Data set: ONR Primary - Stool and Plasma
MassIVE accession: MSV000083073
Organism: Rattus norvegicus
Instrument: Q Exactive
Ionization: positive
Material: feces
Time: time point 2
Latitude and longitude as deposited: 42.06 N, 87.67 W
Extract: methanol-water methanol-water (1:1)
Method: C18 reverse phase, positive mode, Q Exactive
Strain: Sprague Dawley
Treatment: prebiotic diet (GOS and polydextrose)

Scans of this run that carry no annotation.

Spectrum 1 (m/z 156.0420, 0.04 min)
m/z	intensità
72.938	70
74.097	16
90.948	30
108.958	9
113.964	93
114.965	5
115.964	6
130.063	11
131.974	69
156.042	100

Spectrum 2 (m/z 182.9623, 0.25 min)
m/z	intensità
69.034	10
134.999	81
136.000	10
153.009	67
154.010	9
158.972	6
162.994	100
163.994	12
172.977	11
176.982	5

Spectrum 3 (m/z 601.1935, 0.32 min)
m/z	intensità
85.029	11
143.019	12
157.035	12
175.045	15
265.077	12
277.078	18
295.087	72
296.089	9
439.132	11
601.193	100

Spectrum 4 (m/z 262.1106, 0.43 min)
m/z	intensità
84.081	12
85.029	22
86.097	20
99.044	12
101.060	13
118.086	5
130.086	9
144.048	9
244.100	18
262.109	100

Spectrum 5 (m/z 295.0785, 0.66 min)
m/z	intensità
84.081	9
114.066	4
148.836	3
155.004	4
164.045	4
165.014	4
181.095	5
248.820	5
279.747	4
295.078	100

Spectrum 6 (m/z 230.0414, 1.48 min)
m/z	intensità
52.049	26
84.960	32
105.034	33
158.027	43
184.043	100

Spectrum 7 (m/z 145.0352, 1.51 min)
m/z	intensità
84.960	12
97.008	8
102.971	4
122.019	100
145.035	4

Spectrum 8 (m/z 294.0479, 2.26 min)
m/z	intensità
66.022	5
108.906	5
113.896	6
229.158	7
246.045	34
247.051	27
279.024	17
294.047	100

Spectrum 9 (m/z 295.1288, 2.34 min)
m/z	intensità
82.066	8
100.076	24
101.060	22
107.049	15
195.076	15
295.125	100

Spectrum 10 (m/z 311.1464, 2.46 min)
m/z	intensità
146.051	4
165.055	3
173.093	4
246.149	8
251.070	6
274.143	6
278.741	4
292.153	20
293.134	5
311.144	100

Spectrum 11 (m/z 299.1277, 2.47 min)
m/z	intensità
110.072	12
123.044	100
125.060	6
137.060	9
149.060	20
156.078	6
163.075	13
175.075	34
252.207	8
299.125	71

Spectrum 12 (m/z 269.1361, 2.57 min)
m/z	intensità
55.969	2
56.047	3
269.136	100

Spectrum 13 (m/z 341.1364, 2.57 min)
m/z	intensità
50.923	3
70.066	5
84.081	5
86.097	4
131.903	4
244.110	5
255.121	5
341.133	100

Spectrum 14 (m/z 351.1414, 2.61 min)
m/z	intensità
54.942	5
86.098	7
106.851	5
213.189	5
351.141	100

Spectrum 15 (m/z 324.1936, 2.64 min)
m/z	intensità
86.097	5
163.087	6
181.097	100
182.100	5
184.230	5
211.106	5
243.137	6
307.001	5
307.113	10
307.146	5

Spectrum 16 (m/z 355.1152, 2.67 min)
m/z	intensità
64.034	7
70.066	8
86.097	9
160.816	7
196.143	13
355.115	100

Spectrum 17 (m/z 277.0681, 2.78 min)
m/z	intensità
93.070	7
130.087	7
133.065	11
157.100	7
180.102	17
206.117	12
213.127	12
233.078	18
259.133	13
277.068	100

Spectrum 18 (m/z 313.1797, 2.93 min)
m/z	intensità
111.044	12
145.101	10
189.127	34
207.117	16
221.132	14
249.164	100
250.168	11
267.174	47
295.171	27
313.182	76

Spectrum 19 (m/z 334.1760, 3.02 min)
m/z	intensità
81.070	10
95.086	11
135.117	9
274.155	59
280.263	10
298.272	9
316.165	65
316.284	16
317.168	9
334.174	100

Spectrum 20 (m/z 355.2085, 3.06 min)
m/z	intensità
54.914	3
86.097	5
134.159	4
337.161	5
337.198	5
355.209	100

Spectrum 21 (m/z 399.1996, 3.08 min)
m/z	intensità
94.873	6
180.101	9
339.942	8
354.112	23
399.197	100

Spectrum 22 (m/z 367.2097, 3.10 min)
m/z	intensità
83.022	7
86.097	6
131.085	6
185.174	6
193.123	6
268.182	7
307.104	16
312.203	7
349.199	17
367.211	100

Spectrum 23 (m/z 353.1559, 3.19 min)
m/z	intensità
81.070	10
84.081	11
134.096	17
145.101	12
159.091	17
227.140	8
335.146	18
335.184	13
335.221	9
353.157	100

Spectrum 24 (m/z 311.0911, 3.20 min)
m/z	intensità
85.065	15
93.070	11
107.049	11
199.111	11
211.075	34
219.081	13
237.091	100
247.075	67
265.085	12
311.093	56

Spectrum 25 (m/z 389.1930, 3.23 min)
m/z	intensità
86.097	5
107.086	5
146.171	4
179.034	6
185.826	5
207.029	7
209.043	7
371.182	13
371.219	12
389.192	100

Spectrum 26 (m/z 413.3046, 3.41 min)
m/z	intensità
81.070	32
109.101	66
182.118	53
251.181	39
269.190	29
288.123	40
367.157	50
377.284	61
395.295	89
413.302	100

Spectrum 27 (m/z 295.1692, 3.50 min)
m/z	intensità
81.070	18
95.086	13
107.086	13
121.101	11
207.117	19
209.133	13
220.125	9
231.137	12
249.164	100
267.138	14

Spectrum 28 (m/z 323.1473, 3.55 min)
m/z	intensità
105.070	7
109.102	7
119.086	6
145.100	5
213.128	5
231.137	14
263.164	5
277.143	6
305.175	6
323.146	100

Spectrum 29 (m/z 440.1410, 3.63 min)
m/z	intensità
309.172	8
335.153	28
353.163	100
371.172	7
373.134	24
391.143	23
399.116	9
417.124	33
422.257	6
435.136	14

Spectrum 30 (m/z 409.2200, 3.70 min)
m/z	intensità
95.050	8
95.086	6
145.135	7
180.102	10
181.086	7
197.133	7
217.805	7
245.952	7
373.888	8
409.225	100

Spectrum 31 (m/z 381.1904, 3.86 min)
m/z	intensità
81.071	6
95.086	10
105.070	11
107.086	7
131.086	9
145.101	11
175.110	7
227.181	7
363.179	10
381.187	100

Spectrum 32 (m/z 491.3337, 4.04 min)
m/z	intensità
69.071	3
81.070	5
102.008	3
109.101	4
143.085	3
159.117	3
367.128	4
491.334	100

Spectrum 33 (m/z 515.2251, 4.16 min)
m/z	intensità
53.999	4
59.895	6
85.046	4
86.951	5
124.043	17
142.026	6
145.098	5
460.292	6
462.901	6
515.222	100

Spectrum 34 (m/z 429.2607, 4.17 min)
m/z	intensità
81.071	11
95.086	16
105.070	8
107.086	12
109.101	8
147.117	8
157.101	12
159.116	8
411.288	13
429.258	100

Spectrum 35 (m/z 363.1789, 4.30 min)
m/z	intensità
85.065	9
95.086	6
159.117	7
217.085	26
229.085	9
263.162	6
299.163	11
345.169	74
346.171	7
363.177	100

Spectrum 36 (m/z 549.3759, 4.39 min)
m/z	intensità
81.934	6
112.042	7
140.068	13
300.183	27
363.249	9
406.872	7
417.652	7
549.381	100

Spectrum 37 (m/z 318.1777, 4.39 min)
m/z	intensità
95.086	4
143.086	5
145.065	7
171.080	11
189.091	100
190.094	29
201.091	7
227.143	6
271.169	5
318.178	23

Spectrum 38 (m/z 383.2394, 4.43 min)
m/z	intensità
81.070	8
93.070	10
95.086	12
107.049	7
121.102	7
133.065	9
145.101	8
171.116	6
335.167	10
383.241	100

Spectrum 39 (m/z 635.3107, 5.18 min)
m/z	intensità
140.068	13
180.101	9
224.059	16
242.071	12
331.134	14
349.143	100
367.153	43
456.218	14
462.321	21
510.229	16

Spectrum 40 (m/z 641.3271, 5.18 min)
m/z	intensità
140.067	5
179.027	5
212.065	52
224.066	100
225.071	6
315.168	14
337.149	55
349.150	14

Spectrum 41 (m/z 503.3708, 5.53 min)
m/z	intensità
57.917	4
107.049	23
187.111	12
315.194	7
503.373	100

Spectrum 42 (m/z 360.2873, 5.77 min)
m/z	intensità
81.070	68
95.086	62
96.089	47
109.101	64
110.105	55
135.117	49
136.120	57
148.120	49
162.136	50
360.288	100

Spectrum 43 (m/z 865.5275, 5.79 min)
m/z	intensità
80.948	100
82.945	19
145.816	5
238.104	5
349.395	7
437.262	14
473.239	36
474.245	7
489.962	6
516.300	5

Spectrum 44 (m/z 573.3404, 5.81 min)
m/z	intensità
146.058	17
148.073	16
202.084	100
203.088	5
281.163	5
315.168	60
316.168	4
327.167	27
565.636	4
573.336	6

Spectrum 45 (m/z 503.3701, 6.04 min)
m/z	intensità
56.917	5
76.097	5
95.086	6
105.013	6
171.114	6
395.071	7
410.973	8
438.798	6
485.352	7
503.371	100

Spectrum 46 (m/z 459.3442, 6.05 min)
m/z	intensità
81.070	11
95.086	9
107.086	7
109.102	10
123.117	9
133.101	7
145.102	9
149.096	7
187.112	13
459.343	100

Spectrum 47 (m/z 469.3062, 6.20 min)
m/z	intensità
59.958	6
299.203	8
313.251	7
335.268	9
405.308	100
406.315	11
469.304	77

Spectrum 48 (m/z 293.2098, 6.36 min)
m/z	intensità
69.070	12
81.070	25
95.086	16
107.086	11
123.117	9
137.096	9
151.112	26
163.112	9
275.200	19
293.209	100

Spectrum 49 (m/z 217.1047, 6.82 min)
m/z	intensità
59.043	7
80.948	8
90.977	7
109.065	7
109.101	9
139.049	7
161.133	7
171.115	7
190.134	7
217.104	100

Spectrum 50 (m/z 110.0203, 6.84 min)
m/z	intensità
67.055	12
72.938	4
77.999	4
81.070	5
87.005	100
88.005	16
90.948	3
96.010	19
97.010	14

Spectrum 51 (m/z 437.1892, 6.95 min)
m/z	intensità
266.076	8
305.098	11
307.114	31
308.116	6
309.129	6
325.127	7
413.179	5
414.172	100
415.176	12
437.192	12

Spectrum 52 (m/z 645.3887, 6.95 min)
m/z	intensità
56.946	4
65.083	4
78.986	4
81.964	5
96.955	5
345.180	91
345.237	100
346.184	12
363.190	40
629.468	7

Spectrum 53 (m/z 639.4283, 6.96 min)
m/z	intensità
175.133	6
180.951	6
321.209	32
339.220	100
340.224	7
357.175	16
357.231	78
375.183	18
375.239	11
393.194	64

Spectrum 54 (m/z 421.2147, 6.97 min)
m/z	intensità
339.222	4
357.232	9
375.183	11
393.194	100
394.198	9
398.200	5
416.211	17

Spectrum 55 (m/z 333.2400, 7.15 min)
m/z	intensità
91.055	11
103.887	6
246.942	8
333.239	100

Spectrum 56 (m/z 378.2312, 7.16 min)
m/z	intensità
56.057	5
57.071	5
109.841	5
259.961	5
337.203	30
355.215	100
373.226	21

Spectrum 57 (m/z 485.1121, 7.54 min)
m/z	intensità
113.856	5
138.021	5
463.342	6
485.112	100

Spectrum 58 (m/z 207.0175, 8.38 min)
m/z	intensità
115.964	100
116.972	6
124.087	5
133.975	43
148.087	4
156.991	6
165.114	11
165.991	6
166.097	5
184.001	21

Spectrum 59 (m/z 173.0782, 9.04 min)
m/z	intensità
60.993	3
99.122	3
113.919	4
150.980	3
173.078	100

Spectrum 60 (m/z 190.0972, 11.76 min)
m/z	intensità
107.061	28
108.064	6
148.086	42
149.023	10
149.071	12
149.082	15
149.107	5
162.055	10
172.087	38
190.096	100

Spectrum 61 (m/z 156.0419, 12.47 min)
m/z	intensità
72.938	64
74.097	8
90.948	25
108.958	7
113.964	100
114.965	7
115.964	5
130.063	8
131.974	61
156.042	61
